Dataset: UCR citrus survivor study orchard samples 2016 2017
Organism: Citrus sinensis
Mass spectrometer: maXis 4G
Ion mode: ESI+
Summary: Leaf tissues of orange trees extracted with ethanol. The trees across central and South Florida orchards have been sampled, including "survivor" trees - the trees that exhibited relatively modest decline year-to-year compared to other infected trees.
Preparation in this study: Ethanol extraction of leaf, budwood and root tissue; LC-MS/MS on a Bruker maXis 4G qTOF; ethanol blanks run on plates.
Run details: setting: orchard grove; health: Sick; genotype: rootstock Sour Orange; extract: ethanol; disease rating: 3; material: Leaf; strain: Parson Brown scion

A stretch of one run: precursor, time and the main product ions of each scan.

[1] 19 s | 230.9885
117.0249(3.0)
119.0143(3.6)
134.0030(7.4)
143.0500(3.8)
157.9908(3.1)
158.0738(3.3)
168.0011(8.2)
176.0119(8.8)
177.0148(5.2)
184.1040(4.4)
185.1294(4.8)
186.0705(3.2)
186.1025(3.5)
187.9301(3.4)
195.0740(5.1)
195.9704(4.5)
200.0023(4.5)
209.0014(3.4)
212.0013(5.2)
212.0538(3.3)
221.0132(9.2)
230.9886(100.0)

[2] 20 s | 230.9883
114.0874(2.3)
116.0682(15.0)
124.0750(2.6)
139.0879(2.6)
142.0847(19.4)
143.0096(2.9)
143.0876(8.8)
153.0125(2.5)
169.1318(2.6)
176.0444(4.1)
177.0010(2.7)
179.9990(2.5)
181.0677(2.6)
184.0854(2.6)
185.0914(4.7)
188.0934(3.5)
197.9424(3.5)
221.0125(7.8)
229.0801(2.5)
229.1053(2.7)
229.1523(33.8)
230.9894(100.0)

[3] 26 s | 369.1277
119.0476(4.5)
123.0433(6.0)
132.1019(10.5)
136.0741(37.3)
143.0520(2.2)
146.0793(2.9)
147.0397(6.3)
147.0666(2.4)
148.0446(2.5)
165.0541(52.1)
170.0415(2.2)
177.0065(3.0)
182.0537(4.2)
182.0802(100.0)
183.0860(6.0)
183.1336(2.2)
205.0471(2.1)
206.1048(2.1)
275.0557(2.4)
332.0996(2.7)
367.0471(2.3)
367.0908(2.5)

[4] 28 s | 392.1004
132.1006(27.1)
140.9985(78.3)
142.0008(33.7)
147.0415(90.0)
148.0458(23.8)
149.0186(28.3)
157.1077(22.1)
181.0646(46.2)
182.0673(19.6)
198.0708(16.7)
213.0223(34.6)
228.0796(19.6)
230.0471(100.0)
245.0530(16.7)
254.0068(17.5)
261.0180(20.8)
310.0951(17.9)
311.1266(97.5)
373.0991(21.3)
390.0836(17.5)
390.1390(31.2)
392.1057(40.4)

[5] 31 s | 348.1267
97.0218(4.9)
121.0271(100.0)
123.0452(7.3)
136.0591(12.1)
151.0369(86.7)
152.0380(7.0)
160.0627(5.5)
163.0599(10.0)
166.0888(10.4)
167.0699(6.9)
168.0712(7.3)
185.0925(5.5)
188.0843(6.9)
214.9943(7.4)
219.0104(5.5)
227.0857(13.6)
268.1208(5.3)
286.1297(4.9)
313.0538(20.8)
314.0608(7.3)
332.1251(4.9)
346.1520(20.2)

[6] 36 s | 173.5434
81.0289(5.8)
85.0254(4.8)
87.0424(4.6)
110.0091(6.2)
114.0540(10.2)
119.0157(7.7)
127.0409(8.3)
128.0227(7.1)
132.0063(11.7)
133.0166(2.5)
139.0020(3.5)
140.9685(6.3)
142.9841(7.3)
143.0022(4.4)
148.0381(6.7)
149.9940(6.3)
150.0250(4.8)
162.0280(12.7)
171.0407(100.0)

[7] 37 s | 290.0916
81.0314(9.4)
127.0375(38.8)
128.0664(12.3)
141.0094(25.2)
158.1275(15.5)
180.1039(9.7)
185.0393(23.0)
200.0818(100.0)
202.0954(13.3)
203.0525(99.7)
204.0544(16.2)
215.1355(14.2)
223.0361(11.0)
244.0747(25.9)
245.0639(15.2)
246.1210(18.1)
251.0658(10.7)
257.0558(11.3)
260.9608(11.0)
263.0655(11.0)
267.0022(13.3)
288.1111(11.0)

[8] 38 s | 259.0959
103.0622(5.2)
115.0511(4.8)
142.0684(5.8)
174.0681(5.2)
187.0388(6.5)
189.0516(6.1)
196.0471(5.6)
200.1012(6.3)
201.0531(16.3)
203.0681(11.3)
205.0437(9.8)
206.0643(16.7)
207.0152(8.6)
217.0521(8.3)
227.0663(9.0)
229.0459(25.1)
229.0921(5.2)
241.0416(5.4)
243.1045(8.8)
244.0797(5.6)
250.3017(5.8)
259.0945(100.0)

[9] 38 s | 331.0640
97.0271(7.3)
117.0066(9.3)
121.0270(100.0)
137.0613(13.2)
138.9968(7.3)
139.0366(12.2)
149.0577(27.2)
182.0531(8.8)
192.0113(10.6)
200.0256(9.8)
204.1086(7.3)
205.0417(7.0)
211.0642(11.7)
221.0324(7.5)
232.1316(7.0)
245.0311(7.8)
262.0571(8.8)
266.9773(8.6)
272.1161(8.3)
278.0726(7.5)
288.9848(8.6)
329.1829(13.7)

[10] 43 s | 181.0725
97.9680(15.3)
113.9594(4.4)
115.9808(3.5)
117.1204(10.1)
121.0231(5.4)
124.0515(7.2)
134.0513(5.2)
134.9417(4.2)
135.0668(100.0)
136.0675(5.9)
137.9364(4.4)
141.9571(12.8)
148.9820(6.2)
154.0422(8.6)
157.9408(3.5)
157.9717(5.7)
158.0686(44.7)
159.9376(4.7)
159.9665(25.2)
165.0128(6.2)
169.0068(6.9)
177.9796(11.6)

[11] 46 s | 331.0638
105.0313(4.5)
120.0417(5.7)
120.0725(2.4)
120.0868(3.0)
120.1438(2.9)
120.8924(3.3)
121.0272(100.0)
122.0316(8.0)
134.9779(2.7)
137.0561(2.4)
139.0387(4.8)
149.0585(12.8)
187.0417(3.6)
221.0813(2.4)
246.1183(3.0)
250.0136(2.8)
270.1087(3.2)
273.0027(3.3)
274.0798(3.2)
287.1051(2.4)
295.0374(4.4)
303.0447(2.5)

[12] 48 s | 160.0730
74.9791(4.3)
97.9692(2.4)
114.0493(4.9)
116.0703(14.1)
116.9719(4.0)
126.0064(1.9)
131.0709(1.4)
131.9750(6.1)
132.0808(5.2)
133.0587(3.7)
135.9463(1.7)
141.9562(2.7)
142.0661(3.0)
143.0138(2.3)
143.0681(2.3)
150.0346(4.0)
160.0757(100.0)

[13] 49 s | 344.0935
138.0515(41.7)
145.0498(3.8)
165.8813(3.8)
166.0885(10.6)
168.0409(6.0)
171.1477(4.1)
182.0407(17.3)
185.0370(7.0)
190.0399(4.5)
194.0424(4.0)
202.0232(4.6)
225.0788(3.9)
239.0092(4.5)
251.0496(3.8)
268.9877(4.4)
285.0123(5.0)
289.0176(3.9)
295.0420(4.5)
301.0874(4.1)
301.1060(4.1)
329.0976(5.6)
344.0921(100.0)

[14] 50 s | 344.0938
138.0515(37.8)
152.0233(3.5)
152.0407(4.3)
164.0457(4.0)
168.0375(3.2)
173.0977(3.2)
182.0431(22.8)
185.0399(7.4)
196.1142(3.3)
198.0455(4.4)
199.1383(5.3)
210.0811(6.4)
215.0656(4.7)
249.0308(4.4)
256.0084(3.2)
264.0537(3.5)
298.8107(5.3)
301.0793(10.6)
307.0390(3.4)
339.0576(3.3)
342.1170(6.2)
344.0930(100.0)

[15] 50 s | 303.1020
114.0528(6.8)
127.0473(6.6)
139.0348(5.3)
141.0545(5.9)
143.0302(6.6)
156.9643(6.8)
171.1123(10.6)
191.0671(5.3)
193.0489(4.9)
194.0509(4.9)
203.0144(7.8)
203.0543(15.6)
206.0280(7.6)
242.0691(5.1)
259.0690(8.5)
259.0923(9.7)
260.0974(5.1)
265.0244(5.3)
269.0590(4.9)
283.1123(7.0)
301.1320(5.1)
303.1046(100.0)

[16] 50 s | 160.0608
97.9663(35.8)
98.9697(54.7)
112.0730(54.7)
114.0534(100.0)
116.0657(37.7)
117.0542(54.7)
118.0722(47.2)
131.9723(83.0)
136.0331(60.4)
140.9867(47.2)
141.0542(37.7)
141.9515(88.7)
142.0475(41.5)
144.0027(68.0)
157.0136(35.8)

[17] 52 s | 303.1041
95.0122(30.5)
119.0791(12.9)
124.9927(10.2)
129.0284(10.9)
140.0453(10.5)
140.0730(11.3)
189.0562(11.7)
190.0353(9.4)
199.7871(13.3)
203.0499(17.2)
215.0010(9.4)
217.0464(14.5)
251.0590(9.4)
259.0909(59.4)
262.0576(9.8)
273.0584(11.7)
289.0778(9.8)
289.6808(9.8)
291.0492(16.0)
293.0912(9.8)
301.0946(10.9)
303.1023(100.0)

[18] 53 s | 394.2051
85.0249(1.5)
103.0403(1.5)
119.0830(3.7)
129.0668(2.0)
145.0448(2.1)
159.1148(34.2)
160.1171(5.3)
177.1246(31.3)
177.1541(1.5)
178.1257(4.4)
203.0501(2.6)
242.1492(1.5)
297.0608(1.6)
308.1687(37.6)
309.1888(1.7)
331.0307(1.7)
360.1180(1.7)
376.0718(1.8)
384.0908(2.7)
392.0825(1.6)
392.1598(1.6)
394.2033(100.0)

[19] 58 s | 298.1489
83.0470(7.8)
96.0502(9.0)
96.9814(7.8)
99.0401(7.5)
101.0579(85.9)
102.0623(17.1)
119.0699(100.0)
121.0264(10.2)
122.0238(9.0)
138.0514(9.3)
145.0425(7.8)
151.0634(8.4)
152.0551(10.5)
170.0327(7.5)
175.0385(16.5)
177.0074(8.4)
189.0893(9.6)
194.9104(8.1)
198.0294(11.7)
256.1237(10.2)
258.0497(8.4)
264.9193(10.2)

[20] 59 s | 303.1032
99.0401(2.9)
114.9963(3.7)
116.0710(3.0)
141.0544(3.4)
149.0599(4.1)
161.0147(3.6)
182.9601(3.3)
185.0046(3.2)
185.0426(3.3)
198.9905(3.3)
225.9888(3.4)
229.0487(4.1)
233.0926(3.4)
259.0963(6.3)
261.1198(3.0)
268.0520(3.4)
280.0089(3.3)
287.0690(3.2)
297.0637(3.6)
301.0523(3.8)
301.1202(21.3)
303.1038(100.0)

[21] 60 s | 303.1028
116.0667(9.7)
140.0161(9.7)
140.0749(10.1)
148.0285(10.1)
200.9915(11.3)
203.1729(11.3)
210.1299(12.9)
217.0219(13.7)
221.0697(11.3)
222.8659(10.1)
229.0624(12.9)
234.0405(11.7)
251.0778(14.1)
251.1026(10.1)
258.0703(10.5)
259.0948(23.0)
265.0370(11.7)
281.1030(11.3)
282.0389(11.7)
299.0849(12.5)
301.1231(27.4)
303.0990(100.0)

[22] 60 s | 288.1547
130.0778(66.7)
139.0054(83.3)
153.1455(69.4)
162.0203(72.2)
171.1094(66.7)
179.0761(66.7)
184.0357(75.0)
185.1101(69.4)
193.0362(72.2)
199.0183(88.9)
200.1478(69.4)
214.0457(66.7)
223.0315(80.6)
223.0738(66.7)
225.1325(83.3)
255.0193(80.6)
257.0514(100.0)
266.0372(86.1)
266.2982(69.4)
270.0901(77.8)
276.0583(69.4)
284.0644(72.2)

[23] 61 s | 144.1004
84.9592(18.3)
90.0040(9.0)
97.0251(12.3)
113.0131(7.0)
120.9763(7.3)
127.0387(6.3)
144.1021(100.0)

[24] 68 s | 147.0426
75.0922(2.4)
91.0549(5.8)
112.1088(1.3)
119.0467(20.5)
120.0434(3.0)
129.0512(1.5)
130.9634(3.3)
138.0935(3.2)
147.0410(100.0)

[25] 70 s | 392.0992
85.0258(10.9)
105.0343(5.4)
127.0391(4.6)
140.9985(75.5)
142.0013(9.0)
143.0010(4.1)
145.0475(6.8)
153.0516(4.7)
206.0982(4.4)
213.0205(58.3)
214.0202(7.3)
215.0174(4.2)
227.0571(5.8)
230.0450(100.0)
231.0360(5.2)
233.1077(4.7)
294.0997(4.3)
321.0813(4.2)
347.1322(4.3)
372.1004(4.5)
387.0232(4.3)
392.1016(27.6)

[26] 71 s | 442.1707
127.0360(4.6)
152.1109(4.2)
171.0040(3.4)
191.0544(4.4)
206.0435(4.2)
220.0610(8.0)
221.0680(8.6)
235.0825(14.4)
236.0891(8.4)
238.0349(4.7)
263.0326(4.4)
273.0981(3.7)
278.1111(4.1)
280.0427(5.3)
280.1153(100.0)
281.1204(22.9)
285.1263(3.4)
289.0068(3.6)
289.0495(3.4)
301.0856(3.4)
440.1350(8.6)
442.1661(43.5)

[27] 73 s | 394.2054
128.1057(6.9)
146.1161(5.8)
147.0405(4.5)
234.0747(18.6)
235.0784(1.9)
248.1488(3.4)
290.1585(15.0)
291.1572(2.3)
308.1686(83.5)
309.1718(9.2)
394.2060(100.0)

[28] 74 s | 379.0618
90.0539(6.9)
119.0469(4.4)
124.0759(1.9)
142.0844(1.8)
147.0423(28.1)
148.0453(8.6)
169.0236(11.9)
174.1080(1.4)
184.0972(4.1)
187.0322(1.8)
202.0778(1.5)
202.1063(6.7)
215.0135(1.5)
220.1162(57.5)
221.1183(2.7)
233.0255(29.9)
234.0268(4.3)
257.0306(1.8)
361.0559(3.2)
361.1479(1.4)
362.2504(3.9)
379.0631(100.0)

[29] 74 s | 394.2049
128.1044(4.2)
146.1169(3.6)
147.0449(9.3)
189.0779(22.3)
190.0845(9.9)
191.0878(3.2)
232.0093(2.1)
232.0959(100.0)
233.0974(12.0)
234.0754(3.2)
234.1062(3.1)
290.1579(8.9)
308.1690(41.1)
309.1721(5.2)
394.2065(50.9)

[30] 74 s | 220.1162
85.0630(6.1)
114.9677(7.8)
119.0471(8.8)
119.0838(6.1)
121.0621(6.8)
123.0435(8.4)
147.0433(11.2)
151.9942(9.1)
157.0450(15.9)
158.0839(12.8)
171.0432(7.1)
176.9836(9.8)
177.0073(8.1)
178.9411(8.8)
190.7854(8.4)
192.0573(6.8)
195.0663(6.4)
202.1031(14.9)
203.0813(6.8)
204.0847(10.5)
206.9864(7.8)
220.1177(100.0)

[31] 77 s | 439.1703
127.0359(5.5)
143.0722(3.0)
146.0618(4.7)
147.0415(4.8)
148.0743(19.3)
149.0750(3.7)
159.0705(2.4)
160.0745(45.9)
161.0786(5.5)
188.0676(12.9)
189.0716(3.8)
191.1143(7.4)
202.0834(10.7)
205.0961(6.7)
257.0295(4.0)
278.1042(2.8)
353.1681(3.1)
390.1177(2.7)
395.1820(3.2)
408.1367(3.0)
437.1661(5.2)
439.1717(100.0)

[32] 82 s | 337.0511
91.0598(2.7)
105.0312(4.6)
106.0355(3.7)
119.0471(7.0)
145.0991(1.9)
147.0111(2.3)
147.0426(94.5)
148.0427(7.3)
174.1017(2.4)
176.0691(5.9)
187.0208(4.4)
219.0138(2.2)
319.0396(4.0)
335.1216(2.8)
337.0507(100.0)

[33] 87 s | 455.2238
112.0757(25.8)
113.0745(4.4)
121.0627(14.6)
131.0814(5.1)
140.0690(11.6)
145.0485(6.0)
152.1070(14.8)
154.0470(4.3)
158.0783(6.4)
163.0568(5.8)
177.0513(22.0)
203.0535(10.6)
266.0872(4.4)
273.0690(4.4)
293.1097(4.1)
375.1200(4.2)
384.4715(5.8)
411.1284(14.4)
452.1967(6.1)
453.1461(14.6)
453.2229(100.0)
455.2265(39.8)

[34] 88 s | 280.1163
136.0630(11.2)
146.0337(8.2)
149.0589(8.2)
162.0323(11.4)
166.0936(8.7)
175.0708(8.7)
177.0099(8.7)
189.0856(9.0)
201.1648(8.4)
205.0357(11.2)
217.0845(10.9)
219.0648(10.1)
220.0572(12.0)
221.0586(12.8)
228.0997(9.0)
229.0733(13.4)
235.0852(29.2)
237.7372(9.0)
238.9203(9.3)
248.1183(10.1)
258.0631(11.7)
280.1177(100.0)

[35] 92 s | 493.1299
163.0378(9.2)
164.0412(1.9)
185.0191(0.9)
189.0107(0.6)
200.0274(0.6)
209.0291(0.6)
237.0285(0.9)
238.0682(0.8)
264.0497(0.8)
272.0429(0.7)
273.0614(1.0)
291.0180(0.9)
325.0888(1.2)
327.1008(0.9)
331.0991(3.0)
336.0675(0.7)
345.0736(1.6)
347.0751(0.9)
490.0490(0.7)
490.1237(19.5)
491.1273(3.4)
493.1311(100.0)

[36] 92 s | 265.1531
89.1071(4.5)
91.0519(4.5)
123.1161(5.7)
138.0244(5.2)
145.0278(19.2)
145.0905(5.4)
149.0583(10.3)
171.1120(4.9)
174.0606(4.4)
176.0914(4.7)
177.0541(100.0)
178.0594(9.1)
195.0211(4.2)
200.0697(4.2)
202.0807(4.5)
216.9869(6.6)
218.0682(5.4)
248.1596(5.7)
249.1361(5.1)
251.0779(4.5)
253.0427(5.7)
265.1498(50.9)

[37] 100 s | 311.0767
83.0489(3.4)
85.0260(7.9)
98.9755(2.9)
105.0321(87.7)
106.0338(4.0)
111.0455(3.3)
123.0417(3.4)
124.9916(3.0)
129.0512(4.7)
189.0042(3.0)
193.0480(17.6)
219.0153(6.1)
237.0230(7.3)
270.0021(8.4)
279.0609(100.0)
280.0611(6.5)
285.0253(8.2)
288.0629(7.0)
291.0331(3.4)
297.0728(7.7)
309.0292(5.1)
311.0747(5.4)

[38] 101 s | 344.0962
91.0516(5.0)
104.0759(5.9)
105.0354(6.9)
116.0489(5.8)
134.0588(100.0)
135.0601(10.6)
147.0414(14.2)
149.0283(4.3)
227.0294(4.4)
260.0695(5.8)
261.1398(4.5)
294.0649(11.1)
311.0735(5.5)
324.0935(5.9)
325.1289(4.6)
326.0829(11.1)
326.2325(5.0)
327.0772(6.6)
327.1066(6.6)
333.1745(5.1)
339.0490(4.3)
344.0929(30.1)

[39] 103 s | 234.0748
88.0385(87.5)
91.0533(100.0)
92.0613(5.7)
98.0220(14.5)
98.9923(6.4)
99.0060(5.3)
108.0765(5.3)
116.0291(6.8)
119.0471(9.7)
129.0533(5.9)
132.0479(5.0)
136.0742(31.4)
143.0859(5.7)
145.0291(4.8)
145.1041(5.9)
177.0532(5.0)
192.0653(6.2)
206.0790(19.3)
216.0592(8.5)
218.0933(5.1)
223.0893(5.9)
234.0783(59.4)

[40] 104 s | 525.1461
83.0477(2.2)
127.0386(2.1)
134.0445(2.0)
147.0409(2.1)
160.0939(2.1)
181.0857(2.6)
252.0797(7.1)
274.0672(100.0)
275.0696(14.5)
393.1497(2.4)
522.1785(3.1)
523.1393(13.0)

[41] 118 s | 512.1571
175.0374(7.8)
187.0368(4.0)
229.0846(100.0)
230.0886(15.5)
391.1375(23.2)
392.1400(5.4)
512.1591(6.3)

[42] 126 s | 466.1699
127.0364(3.2)
147.0423(2.7)
173.0829(8.6)
177.0561(3.8)
200.0663(8.7)
201.0719(2.4)
211.0926(2.6)
218.0795(28.6)
219.0775(6.8)
221.0824(2.7)
249.1021(2.6)
260.0874(5.7)
290.1040(3.1)
306.1224(5.0)
320.1179(4.8)
343.0908(3.7)
344.1120(13.3)
362.1211(13.7)
363.1286(2.8)
380.1338(49.8)
381.1382(11.4)
466.1705(100.0)

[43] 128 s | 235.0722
85.0268(30.2)
105.0678(16.2)
116.9882(15.9)
127.0315(28.2)
129.0553(20.4)
140.9797(14.0)
145.0973(10.9)
171.0468(34.1)
175.0365(14.2)
177.0056(20.1)
179.0377(13.4)
186.1049(20.1)
187.0413(12.3)
190.1286(10.1)
197.0494(15.1)
203.0692(45.0)
214.0700(12.3)
219.0150(41.3)
219.1721(18.4)
221.0499(17.3)
230.0928(25.1)
235.0696(100.0)

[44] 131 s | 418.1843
121.0616(13.4)
188.0711(17.6)
242.1149(32.0)
255.0563(9.5)
257.0624(9.7)
258.0725(13.7)
258.1172(18.4)
260.1254(14.0)
270.0732(100.0)
271.0803(15.9)
296.0950(9.9)
300.0844(67.7)
310.1072(17.0)
324.0828(31.7)
336.0853(28.2)
337.0863(11.3)
366.0987(16.1)
367.0995(15.6)
384.1024(43.6)
402.1167(49.3)
403.1256(12.3)
418.1844(22.7)

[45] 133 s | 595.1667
147.0494(22.5)
160.0729(11.0)
165.0188(11.7)
175.0361(11.7)
207.0613(94.9)
261.0838(11.9)
279.0811(11.5)
280.0860(14.4)
283.0583(45.6)
284.0645(11.3)
295.0607(13.0)
313.0685(78.3)
314.0684(25.9)
337.0656(38.2)
349.0669(14.0)
369.1184(18.2)
370.1295(16.1)
397.0961(26.3)
415.1003(49.9)
433.1135(71.4)
592.2728(20.6)
595.1641(100.0)

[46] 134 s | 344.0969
119.0841(11.8)
134.0587(100.0)
135.0592(8.0)
161.1300(5.5)
177.0072(5.4)
187.1108(5.2)
201.0929(5.9)
210.0627(6.1)
212.1082(5.9)
221.0231(6.2)
224.0604(5.4)
227.0663(9.1)
231.0879(5.5)
253.1146(6.6)
282.0922(7.9)
294.1221(9.3)
296.1127(6.1)
311.1009(6.4)
320.0840(5.9)
332.0936(6.1)
341.9246(6.6)
344.0998(18.2)

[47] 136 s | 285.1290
136.0458(7.1)
139.0004(4.3)
170.0603(9.8)
174.0501(8.5)
175.9717(4.2)
186.0459(5.0)
198.0531(6.2)
201.0444(5.9)
205.1244(4.7)
210.0567(6.8)
225.0439(5.6)
226.0506(7.5)
228.0635(4.5)
237.0506(4.7)
240.0547(5.6)
243.0377(10.1)
252.0867(5.1)
258.0734(12.3)
267.1343(4.5)
269.1099(4.2)
271.0474(5.8)
285.1301(100.0)

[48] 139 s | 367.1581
85.0248(11.2)
99.0814(24.1)
141.0205(13.6)
147.0441(19.9)
159.0233(11.7)
159.0362(10.5)
173.1177(88.6)
174.1169(11.7)
175.0359(16.5)
177.0575(10.0)
183.0785(9.7)
191.1235(100.0)
192.1318(15.3)
203.0734(9.5)
207.0621(13.6)
219.0105(9.5)
245.0626(9.5)
331.1244(12.6)
349.1190(10.5)
349.1429(10.2)
365.0746(14.8)
365.2072(11.9)

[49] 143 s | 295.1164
131.0418(1.6)
140.9858(1.8)
141.0693(1.6)
160.0496(8.8)
175.0373(3.3)
189.0596(2.5)
191.0318(25.3)
196.2226(2.5)
199.0871(3.2)
205.0502(8.7)
206.0576(15.3)
207.0691(1.8)
217.0889(2.1)
219.0971(1.7)
237.0209(1.5)
245.0716(1.7)
254.7559(1.5)
265.1454(1.7)
277.0037(1.6)
293.1239(1.6)
293.1708(12.7)
295.1149(100.0)

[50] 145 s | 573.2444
146.0587(1.0)
147.0413(1.6)
160.0747(4.1)
170.0574(0.9)
173.0599(1.8)
175.0366(3.5)
177.0553(1.3)
184.0763(0.9)
205.0868(1.5)
205.1324(3.3)
207.0363(0.9)
207.0640(14.0)
208.0694(2.0)
219.0648(1.4)
223.0950(1.1)
233.0771(0.9)
324.1209(1.5)
366.1360(6.0)
367.1317(1.0)
369.1164(0.9)
571.2698(2.6)
573.2440(100.0)

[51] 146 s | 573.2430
146.0590(2.2)
160.0764(9.7)
167.0682(3.7)
175.0378(8.3)
187.0728(2.5)
191.0685(2.2)
205.0828(4.2)
205.1333(6.2)
207.0638(21.8)
208.0716(4.0)
219.0633(2.0)
221.0790(3.6)
231.0989(3.4)
247.0941(3.5)
299.0903(2.2)
308.0912(2.3)
366.1270(7.5)
367.1363(2.4)
396.1285(2.2)
570.2218(2.5)
571.2712(8.3)
573.2433(100.0)

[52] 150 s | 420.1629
105.0324(49.4)
106.0330(3.6)
118.0624(4.4)
119.0499(4.9)
222.0899(3.8)
240.0999(100.0)
241.1037(13.5)
242.1149(9.2)
258.0714(3.1)
259.0930(2.6)
260.1216(3.8)
261.0714(6.0)

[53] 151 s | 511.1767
130.0665(9.5)
159.0330(6.7)
161.1272(19.3)
162.1364(9.5)
175.0382(11.6)
187.0376(21.4)
210.0926(6.4)
223.0958(9.9)
224.1047(8.1)
225.1452(6.7)
229.0829(19.4)
242.1147(11.4)
245.0778(46.0)
247.0932(17.6)
260.1281(9.6)
425.1409(61.8)
426.1436(19.1)
493.1285(20.8)
494.1378(8.0)
508.1782(19.4)
509.1985(17.9)
511.1788(100.0)

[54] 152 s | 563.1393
93.0699(2.8)
105.0330(2.8)
119.0496(4.2)
134.0598(3.6)
147.0434(22.8)
152.0697(8.7)
161.0946(4.6)
172.0874(2.8)
175.0396(22.2)
176.0408(4.7)
187.1091(3.5)
207.0629(100.0)
208.0669(9.1)
219.1373(3.2)
229.1214(2.8)
240.0968(4.2)
247.1316(25.4)
409.1794(4.5)
560.1635(4.4)
560.2335(10.4)
561.1512(4.9)
561.1782(5.6)

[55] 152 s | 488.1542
105.0324(41.3)
118.0641(6.4)
127.0368(3.7)
145.0440(2.9)
145.0981(3.3)
147.0438(2.9)
159.1159(4.3)
161.1302(3.5)
177.0534(4.2)
201.1638(4.9)
207.0686(4.2)
207.1382(4.0)
222.0935(3.7)
239.2010(5.2)
240.1000(100.0)
241.1039(16.4)
337.1068(3.9)
355.1160(4.4)
397.2057(3.7)
469.1902(4.5)
470.1888(5.5)
485.1874(2.9)

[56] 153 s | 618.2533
121.0630(8.5)
152.1025(8.6)
187.0643(6.2)
190.0860(17.9)
207.0624(20.1)
230.0762(8.1)
231.0895(7.1)
232.0962(16.2)
234.1112(95.2)
235.1150(17.2)
250.1067(18.7)
258.0737(57.7)
259.0745(6.1)
280.1187(6.6)
486.1731(6.7)
592.1752(13.0)
593.1896(6.9)
615.1326(17.2)
615.2307(21.4)
616.1348(10.0)
616.2190(16.3)
618.2523(100.0)

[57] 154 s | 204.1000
87.0764(10.0)
94.0652(47.2)
95.0810(12.3)
105.0677(7.1)
109.1046(15.2)
111.0420(100.0)
118.0761(7.8)
119.0808(5.6)
125.0022(7.4)
129.0669(13.8)
131.0470(11.9)
131.0867(19.0)
135.1167(7.4)
145.0623(10.0)
147.1121(34.2)
157.9947(6.3)
159.1164(15.6)
167.1487(10.8)
186.0547(13.0)
187.1347(7.1)
191.0302(4.8)
204.1024(78.1)

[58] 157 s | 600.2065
174.0549(3.7)
175.0361(6.9)
189.0762(11.4)
190.0840(5.4)
205.0729(3.4)
207.0619(8.1)
214.0461(4.2)
216.0620(7.1)
217.0678(4.9)
223.0967(4.8)
232.0953(100.0)
233.0991(10.4)
234.1133(3.5)
242.0396(3.9)
244.0590(41.7)
245.0604(8.4)
264.1212(17.3)
329.0390(7.6)
394.1490(21.0)
557.2173(6.4)
580.1418(4.4)
600.2084(61.2)

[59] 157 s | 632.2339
145.0483(3.0)
163.0729(2.2)
175.0365(2.1)
177.0533(3.3)
189.0845(2.3)
203.0676(3.2)
204.0669(2.8)
205.0716(2.7)
207.0676(6.0)
213.0948(2.2)
220.0928(2.1)
232.0976(5.1)
259.0941(2.5)
264.1225(100.0)
265.1255(17.3)
305.1272(2.1)
329.0406(8.1)
391.1570(2.2)
629.1369(2.4)
630.2438(2.2)
630.2860(2.5)
632.2334(52.0)

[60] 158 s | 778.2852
145.0603(14.6)
147.0810(2.6)
162.0226(2.4)
179.0471(4.6)
219.0418(4.4)
237.0540(3.0)
291.0608(2.5)
375.1765(3.0)
377.1563(3.6)
413.1987(7.4)
414.1993(2.5)
485.1962(2.6)
489.2070(2.8)
528.2025(4.2)
546.2203(2.4)
587.2447(2.8)
605.2529(3.1)
631.2324(3.5)
649.2410(10.9)
650.2443(5.1)
659.2712(3.0)
778.2844(100.0)

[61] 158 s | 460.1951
121.0626(13.7)
127.0406(4.2)
135.0459(3.4)
135.1137(4.0)
145.0464(4.1)
147.0430(43.6)
148.0460(3.7)
161.1282(3.4)
178.0854(4.1)
194.0260(3.2)
203.0669(12.6)
204.0732(3.7)
298.1425(100.0)
299.1452(31.1)
301.0728(5.4)
307.0393(3.3)
340.1517(7.5)
440.1161(3.8)
457.1950(5.2)
457.2356(4.1)
458.2153(6.8)
460.1948(54.8)

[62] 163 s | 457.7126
127.0375(45.7)
130.0620(29.8)
147.0435(45.3)
159.0929(30.1)
161.1324(22.1)
167.0836(19.7)
175.0384(17.3)
183.0753(21.1)
198.1173(31.8)
207.0609(19.7)
226.1194(57.4)
266.1223(19.4)
344.1543(22.5)
369.1518(63.0)
373.1530(42.9)
393.1218(17.7)
408.1802(47.1)
408.6894(22.1)
409.1858(20.1)
455.1874(100.0)
456.1238(56.7)
457.7119(26.6)

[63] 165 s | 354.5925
112.9897(15.4)
153.0158(28.7)
161.0134(27.6)
177.0467(27.3)
195.0172(14.7)
203.0192(13.6)
207.0561(13.6)
217.0535(11.9)
218.1525(12.9)
219.0240(12.9)
231.0860(14.7)
237.0241(12.6)
247.0952(14.0)
263.0759(12.2)
278.2560(12.6)
303.0823(100.0)
304.0823(20.6)
325.0715(48.6)
326.0769(12.2)
334.0779(38.1)
337.1727(17.8)
343.0857(49.3)
